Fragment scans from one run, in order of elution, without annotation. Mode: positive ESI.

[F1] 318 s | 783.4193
181.084 3
325.124 2
783.413 100

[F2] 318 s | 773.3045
278.196 5
298.123 7
311.138 11
370.884 5
597.267 100
598.276 52
599.273 10
773.308 40

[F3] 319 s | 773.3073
157.084 4
297.126 7
311.140 5
473.164 4
528.602 4
597.270 100
598.273 53
599.278 10
693.288 4
773.300 26

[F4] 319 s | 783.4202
223.099 4
352.908 4
783.415 100

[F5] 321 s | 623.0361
331.952 10
393.972 15
415.972 12
455.989 16
475.994 17
477.990 28
540.007 95
541.013 10
558.016 30
623.032 100

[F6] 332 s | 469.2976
158.082 7
321.256 7
339.269 16
397.273 9
414.301 100
415.304 31
416.305 7
432.311 7
452.249 6
454.294 30

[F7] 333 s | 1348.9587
414.302 9
432.314 42
433.314 9
450.321 100
451.326 38
452.337 11
899.631 92
900.634 46
901.637 17
902.639 7

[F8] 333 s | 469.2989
175.149 7
201.166 11
203.185 7
321.263 13
339.271 29
397.275 8
414.300 100
415.311 31
432.308 11
454.290 14

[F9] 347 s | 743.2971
269.129 7
281.133 12
287.142 7
299.139 46
300.143 14
439.141 9
457.162 100
458.164 34
725.268 6
743.289 19

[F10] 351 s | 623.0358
393.972 19
413.978 13
415.975 11
455.988 19
475.997 16
477.989 35
540.006 100
541.010 10
558.017 26
623.031 92

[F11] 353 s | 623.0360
393.972 19
413.975 8
415.975 9
455.990 11
475.996 17
477.989 31
540.006 74
541.006 10
558.015 26
623.031 100

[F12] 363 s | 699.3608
437.189 4
537.316 6
699.358 100

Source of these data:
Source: Homo sapiens
Acquired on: maXis
Material: feces
Clinical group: Crohn's disease
Dataset: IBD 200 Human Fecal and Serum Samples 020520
